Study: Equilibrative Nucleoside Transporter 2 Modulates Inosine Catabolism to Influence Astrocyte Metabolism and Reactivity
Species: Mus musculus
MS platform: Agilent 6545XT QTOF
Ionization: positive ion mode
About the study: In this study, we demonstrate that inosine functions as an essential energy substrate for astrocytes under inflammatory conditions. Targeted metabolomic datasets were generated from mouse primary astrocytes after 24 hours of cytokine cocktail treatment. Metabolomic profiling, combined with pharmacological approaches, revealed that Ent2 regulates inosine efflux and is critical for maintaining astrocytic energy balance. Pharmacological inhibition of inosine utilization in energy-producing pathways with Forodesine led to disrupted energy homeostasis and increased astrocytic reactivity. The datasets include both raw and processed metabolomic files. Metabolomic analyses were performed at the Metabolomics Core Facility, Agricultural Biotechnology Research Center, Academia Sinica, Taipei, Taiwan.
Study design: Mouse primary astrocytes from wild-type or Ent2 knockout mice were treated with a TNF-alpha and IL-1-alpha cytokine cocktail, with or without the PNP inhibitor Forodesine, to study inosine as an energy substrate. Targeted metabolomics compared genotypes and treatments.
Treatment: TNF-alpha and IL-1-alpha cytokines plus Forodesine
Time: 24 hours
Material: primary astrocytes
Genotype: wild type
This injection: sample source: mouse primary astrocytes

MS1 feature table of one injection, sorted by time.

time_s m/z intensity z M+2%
77 144.082 3.9e2 - -
77 374.944 3.8e2 - -
77 178.873 3.8e2 - -
77 238.181 3.7e2 - -
77 224.200 3.7e2 - -
77 105.070 3.1e2 - -
77 166.122 3.0e2 - -
77 128.107 1.0e3 - -
77 198.125 8.9e2 - -
77 153.091 6.3e2 - -
77 141.091 6.3e2 - -
77 109.076 6.0e2 - -
77 94.065 6.0e2 - -
77 180.102 5.2e2 - -
77 168.138 5.1e2 - -
77 210.148 3.9e2 - -
77 168.103 3.7e2 - -
78 530.322 1.5e3 - -
78 297.101 1.5e3 - -
78 95.060 1.5e3 - -
78 153.138 1.4e3 - -
78 281.161 1.1e3 - -
78 249.135 1.0e3 - -
78 102.091 9.9e2 - -
78 169.086 9.3e2 - -
78 169.133 9.0e2 - -
78 96.045 8.7e2 - -
78 197.074 8.3e2 - -
78 109.101 7.9e2 - -
78 131.083 7.7e2 - -
78 189.999 7.3e2 - -
78 93.070 7.1e2 - -
78 87.044 6.3e2 - -
78 112.076 5.4e2 - -
78 199.149 3.7e2 - -
78 95.049 3.6e2 - -
78 70.066 2.9e2 - -
78 524.273 1.5e3 - -
78 114.056 1.4e3 - -
78 172.145 1.3e3 - -
78 349.183 1.2e3 - -
78 415.253 1.2e3 - -
78 159.082 1.2e3 - -
78 78.034 1.0e3 - -
78 100.112 1.0e3 - -
78 321.130 1.0e3 - -
78 255.954 9.7e2 - -
78 115.087 9.7e2 - -
78 277.104 9.5e2 - -
78 168.065 9.4e2 - -
78 171.149 9.4e2 - -
78 426.357 9.3e2 - -
78 310.221 9.2e2 - -
78 522.353 8.9e2 - -
78 299.985 8.5e2 - -
78 171.987 6.1e2 - -
78 116.071 5.7e2 - -
78 100.952 5.2e2 - -
78 127.086 4.1e2 - -
79 77.017 1.3e3 - -
79 145.032 1.0e3 - -
79 75.027 1.0e3 - -
79 98.060 9.0e2 - -
79 453.343 8.7e2 - -
79 285.097 1.1e3 - -
79 182.190 7.8e2 - -
79 75.001 5.5e2 - -
79 570.355 3.2e2 - -
80 290.930 9.7e2 - -
80 199.053 6.8e2 - -
80 168.011 6.3e2 - -
80 250.990 5.1e2 - -
80 184.005 3.7e2 - -
80 226.103 3.7e2 - -
80 93.044 3.2e2 - -
80 267.146 7.4e2 - -
81 316.284 5.9e2 - -
81 105.954 4.0e2 - -
81 214.153 3.9e2 - -
81 100.040 1.1e3 - -
81 213.103 4.8e2 - -
81 282.191 4.6e2 - -
81 247.111 3.8e2 - -
82 201.102 1.3e3 - -
82 132.065 1.2e3 - -
82 206.101 1.4e3 - -
82 157.086 4.6e2 - -
82 88.076 4.0e2 - -
82 606.367 3.1e2 - -
83 227.164 9.9e2 - -
83 269.159 4.2e2 - -
83 251.981 3.2e2 - -
83 447.343 2.7e2 - -
83 198.185 1.2e3 - -
83 146.081 9.6e2 - -
83 128.070 9.2e2 - -
83 208.168 6.9e2 - -
83 195.137 5.8e2 - -
83 282.145 4.6e2 - -
83 628.380 3.7e2 - -
83 181.159 3.5e2 - -
83 584.355 3.3e2 - -
84 144.065 9.9e2 - -
84 225.132 6.9e2 - -
84 222.112 5.3e2 - -
84 209.155 4.7e2 - -
84 161.093 4.0e2 - -
84 250.987 3.2e2 - -
85 199.191 5.0e2 - -
85 288.288 2.8e2 - -
85 208.154 1.0e3 - -
85 169.133 3.5e2 - -
86 271.074 3.7e2 - -
86 74.060 1.5e3 - -
86 369.260 6.5e2 - -
86 276.976 3.0e2 - -
86 143.117 2.9e2 - -
87 113.071 7.4e2 - -
87 288.216 5.1e2 - -
87 277.162 4.8e2 - -
87 425.362 4.5e2 - -
87 269.059 3.9e2 - -
87 141.065 3.7e2 - -
88 404.087 6.7e2 - -
88 269.196 5.8e2 - -
88 107.049 3.6e2 - -
88 104.071 1.2e3 - -
88 383.989 8.1e2 - -
88 54.034 5.3e2 - -
88 96.044 4.6e2 - -
88 259.967 3.8e2 - -
88 165.091 3.0e2 - -
89 212.165 8.5e2 - -
89 252.157 4.4e2 - -
89 83.050 3.9e2 - -
89 308.139 3.7e2 - -
89 285.945 2.5e2 - -
89 235.119 4.9e2 - -
89 170.090 4.9e2 - -
89 215.978 3.5e2 - -
89 461.133 2.7e2 - -
89 95.049 2.6e2 - -
90 183.102 6.4e2 - -
90 336.974 6.1e2 - -
90 209.989 3.5e2 - -
90 447.343 2.8e2 - -
90 103.086 1.3e3 - -
90 111.044 6.4e2 - -
90 385.206 2.8e2 - -
91 134.081 9.0e2 - -
91 263.012 7.5e2 - -
91 169.086 6.0e2 - -
91 306.976 4.9e2 - -
91 322.950 3.7e2 - -
91 120.055 3.5e2 - -
91 198.123 3.4e2 - -
91 151.114 2.7e2 - -
91 241.030 1.3e3 - -
91 467.245 7.4e2 - -
91 109.064 5.8e2 - -
91 239.127 3.0e2 - -
92 525.017 3.5e2 - -
92 413.264 3.3e2 - -
92 546.998 3.2e2 - -
92 363.162 3.1e2 - -
92 300.968 1.4e3 - -
92 421.328 4.9e2 - -
92 231.170 3.6e2 - -
92 449.358 2.9e2 - -
93 199.192 3.6e2 - -
93 165.999 3.6e2 - -
93 265.030 3.3e2 - -
94 112.076 3.6e2 - -
94 208.100 3.0e2 - -
95 213.032 1.4e3 - -
95 129.023 5.0e2 - -
95 75.091 4.0e2 - -
95 113.115 5.2e2 - -
95 74.096 3.6e2 - -
96 94.064 3.2e2 - -
96 196.143 3.2e2 - -
97 160.901 9.1e2 - -
97 130.086 7.7e2 - -
97 149.082 6.5e2 - -
97 56.049 3.3e2 - -
97 148.097 3.3e2 - -
97 193.122 2.5e2 - -
98 80.050 1.3e3 - -
98 151.058 3.4e2 - -
99 250.987 3.0e2 - -
100 168.065 1.1e3 - -
100 198.149 5.4e2 - -
100 155.108 3.8e2 - -
100 376.257 2.9e2 - -
100 110.059 3.9e2 - -
100 560.414 3.1e2 - -
101 200.094 1.0e3 - -
101 75.091 3.1e2 - -
102 211.133 4.4e2 - -
102 250.891 3.4e2 - -
102 526.337 3.4e2 - -
103 235.020 3.1e2 - -
103 165.090 2.7e2 - -
103 193.121 2.4e2 - -
103 247.004 2.4e2 - -
104 200.037 9.3e2 - -
104 142.122 5.2e2 - -
104 82.040 4.1e2 - -
104 185.118 3.0e2 - -
105 112.095 5.0e2 - -
105 181.123 4.6e2 - -
105 85.028 4.4e2 - -
105 94.065 2.8e2 - -
105 262.980 2.6e2 - -
106 105.954 5.6e2 - -
106 265.002 2.9e2 - -
107 197.103 1.4e3 - -
107 211.133 2.5e2 - -
108 239.212 4.3e2 - -
108 132.102 3.6e2 - -
108 288.288 3.6e2 - -
108 85.910 3.3e2 - -
108 103.955 1.3e3 - -
108 116.071 7.6e2 - -
108 317.200 4.7e2 - -
108 181.058 4.2e2 - -
108 466.220 3.9e2 - -
108 227.125 3.6e2 - -
108 90.110 2.8e2 - -
108 100.082 2.8e2 - -
109 117.110 6.2e2 - -
109 180.102 3.1e2 - -
109 122.043 6.0e2 - -
109 110.096 5.9e2 - -
110 100.077 3.5e2 - -
110 152.070 7.8e2 - -
110 247.074 7.7e2 - -
110 223.976 7.3e2 - -
110 157.169 4.7e2 - -
110 118.122 4.3e2 - -
110 75.092 4.2e2 - -
110 241.003 4.0e2 - -
110 166.060 3.2e2 - -
111 86.071 6.1e2 - -
111 339.140 5.3e2 - -
111 198.196 5.0e2 - -
111 70.065 4.8e2 - -
111 251.982 4.0e2 - -
111 96.044 3.2e2 - -
111 93.044 1.1e3 - -
111 95.024 2.8e2 - -
112 196.144 8.5e2 - -
112 153.091 5.9e2 - -
112 175.001 5.7e2 - -
112 290.122 5.1e2 - -
112 185.118 2.9e2 - -
112 288.288 2.8e2 - -
112 100.112 5.2e2 - -
112 82.945 4.2e2 - -
112 158.027 4.2e2 - -
113 103.086 1.5e3 - -
113 239.015 1.3e3 - -
113 213.068 1.1e3 - -
113 80.948 7.6e2 - -
113 112.895 7.6e2 - -
113 96.922 6.9e2 - -
113 253.060 6.5e2 - -
113 155.070 4.7e2 - -
113 83.085 4.2e2 - -
113 55.054 4.1e2 - -
113 272.185 1.1e3 - -
113 376.183 8.7e2 - -
113 183.996 6.9e2 - -
113 129.102 6.7e2 - -
113 120.019 6.1e2 - -
113 372.077 4.3e2 - -
113 189.072 4.2e2 - -
113 114.893 4.0e2 - -
114 149.023 1.2e3 - -
114 399.346 9.0e2 - -
114 185.165 8.2e2 - -
114 225.035 7.2e2 - -
114 427.376 7.0e2 - -
114 391.283 6.1e2 - -
114 169.086 5.8e2 - -
114 165.009 5.2e2 - -
114 244.011 5.0e2 - -
114 207.025 4.8e2 - -
114 240.101 4.1e2 - -
114 85.065 3.8e2 - -
114 193.994 3.3e2 - -
114 499.055 8.6e2 - -
114 118.065 8.6e2 - -
114 141.010 8.2e2 - -
114 715.060 7.8e2 - -
114 497.058 6.6e2 - -
114 183.021 5.4e2 - -
114 442.058 4.9e2 - -
115 446.052 1.2e3 - -
115 444.055 1.1e3 - -
115 713.064 1.0e3 - -
115 711.066 9.7e2 - -
115 448.049 6.3e2 - -
115 501.052 5.6e2 - -
115 717.057 4.1e2 - -
115 391.052 9.9e2 - -
115 395.047 4.7e2 - -
115 450.046 3.0e2 - -
116 389.055 4.1e2 - -
116 393.049 7.8e2 - -
116 554.055 3.9e2 - -
118 552.058 3.8e2 - -
118 1190.087 3.2e2 - -
119 1194.084 6.1e2 - -
120 1196.080 4.5e2 - -
121 71.037 1.0e3 - -
122 1198.077 3.9e2 - -
123 553.056 3.5e2 - -
124 141.067 1.4e3 - -
124 126.037 6.4e2 - -
124 1192.087 4.6e2 - -
125 143.063 1.1e3 - -
125 90.060 9.7e2 - -
125 234.040 8.3e2 - -
125 230.046 1.4e3 - -
125 181.037 1.4e3 - -
125 124.041 9.5e2 - -
125 196.067 7.6e2 - -
125 289.040 6.5e2 - -
125 246.170 5.8e2 - -
125 249.070 3.9e2 - -
126 342.043 6.9e2 - -
126 194.070 6.3e2 - -
126 142.122 4.0e2 - -
126 150.022 1.4e3 - -
126 336.052 1.1e3 - -
126 285.101 4.7e2 - -
126 93.019 3.5e2 - -
127 107.087 1.0e3 - -
127 345.001 6.6e2 - -
127 291.998 5.5e2 - -
127 95.024 4.2e2 - -
127 83.911 1.1e3 - -
127 288.005 5.2e2 - -
127 200.038 4.3e2 - -
127 185.993 4.1e2 - -
127 341.007 3.9e2 - -
127 154.041 3.4e2 - -
128 181.999 1.5e3 - -
128 95.086 1.1e3 - -
128 343.005 8.7e2 - -
128 290.002 8.3e2 - -
128 119.035 7.7e2 - -
128 110.045 7.7e2 - -
128 233.004 6.9e2 - -
128 186.953 6.8e2 - -
128 78.984 5.1e2 - -
128 235.001 5.1e2 - -
128 199.970 5.0e2 - -
128 236.999 4.5e2 - -
128 126.020 4.0e2 - -
128 81.913 3.5e2 - -
128 346.999 3.5e2 - -
128 399.346 8.5e2 - -
128 108.044 4.0e2 - -
128 125.096 3.8e2 - -
128 244.153 3.7e2 - -
128 358.978 3.5e2 - -
128 360.976 3.2e2 - -
129 81.070 1.0e3 - -
129 109.101 7.3e2 - -
129 127.075 6.7e2 - -
129 197.973 6.6e2 - -
129 427.376 5.4e2 - -
129 188.951 5.2e2 - -
129 123.116 4.9e2 - -
129 347.960 4.2e2 - -
129 57.043 2.8e2 - -
129 112.895 9.8e2 - -
129 314.091 9.1e2 - -
129 152.070 8.0e2 - -
129 121.101 7.0e2 - -
129 202.927 5.4e2 - -
129 83.085 5.0e2 - -
129 204.925 4.8e2 - -
129 114.893 4.6e2 - -
129 98.919 3.7e2 - -
130 112.076 3.5e2 - -
130 250.985 3.0e2 - -
130 313.095 2.9e2 - -
130 135.081 2.8e2 - -
130 96.922 8.1e2 - -
130 80.948 8.0e2 - -
130 111.044 5.5e2 - -
130 82.945 3.3e2 - -
131 93.070 8.1e2 - -
131 102.055 7.5e2 - -
131 141.090 5.2e2 - -
131 80.050 4.5e2 - -
131 158.027 3.7e2 - -
